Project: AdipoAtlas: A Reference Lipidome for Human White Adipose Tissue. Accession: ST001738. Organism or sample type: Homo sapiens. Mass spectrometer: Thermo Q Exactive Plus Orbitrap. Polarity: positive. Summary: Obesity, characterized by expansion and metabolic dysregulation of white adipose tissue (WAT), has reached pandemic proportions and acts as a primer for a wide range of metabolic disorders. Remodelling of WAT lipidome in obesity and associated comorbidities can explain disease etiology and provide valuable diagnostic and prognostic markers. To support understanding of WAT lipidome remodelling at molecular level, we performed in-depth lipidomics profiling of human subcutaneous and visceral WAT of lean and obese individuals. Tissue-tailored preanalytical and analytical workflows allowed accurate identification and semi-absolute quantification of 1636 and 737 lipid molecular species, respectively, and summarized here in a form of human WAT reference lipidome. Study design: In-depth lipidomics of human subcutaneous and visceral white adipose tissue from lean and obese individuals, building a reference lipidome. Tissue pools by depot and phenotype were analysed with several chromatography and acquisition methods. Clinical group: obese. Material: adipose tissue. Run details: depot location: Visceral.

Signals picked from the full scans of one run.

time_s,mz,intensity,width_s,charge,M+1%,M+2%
72,295.227,8.0e5,6,-,-,-
72,313.237,5.9e5,5,-,-,-
72,299.258,4.5e5,6,-,-,-
72,214.084,3.4e5,11,-,-,-
72,285.206,3.1e5,5,-,-,-
72,715.002,2.9e5,16,-,-,-
72,315.253,2.3e5,6,-,-,-
72,151.112,2.1e5,16,-,-,-
72,281.175,2.0e5,7,-,-,-
72,287.277,1.8e6,54,1,9,-
72,504.302,1.4e6,8,1,23,-
72,433.205,6.7e5,19,-,-,-
72,436.328,6.4e5,8,-,-,-
72,307.148,6.3e5,4,-,-,-
72,351.980,5.9e5,5,2,30,-
72,440.824,5.5e5,8,-,-,-
72,155.107,4.4e5,6,-,-,-
72,308.207,3.8e5,4,-,-,-
72,241.180,3.8e5,4,-,-,-
72,330.228,3.7e5,5,-,-,-
72,301.216,3.7e5,6,-,-,-
72,777.577,3.5e5,10,-,-,-
72,423.287,3.4e5,3,-,-,-
72,531.369,3.3e5,16,-,-,-
72,512.278,3.3e5,7,-,-,-
72,187.133,3.2e5,4,-,-,-
72,299.201,3.2e5,4,-,-,-
72,829.548,3.2e5,6,-,-,-
72,199.133,3.1e5,9,-,-,-
72,565.381,3.1e5,7,-,-,-
72,239.164,3.1e5,8,-,-,-
72,267.196,3.0e5,7,-,-,-
72,296.230,2.9e5,3,-,-,-
72,352.231,2.9e5,7,-,-,-
72,692.487,2.9e5,11,-,-,-
72,418.265,2.5e5,14,-,-,-
72,356.243,2.5e5,2,-,-,-
72,235.129,2.4e5,10,-,-,-
72,323.222,2.3e5,8,-,-,-
72,454.301,2.3e5,16,-,-,-
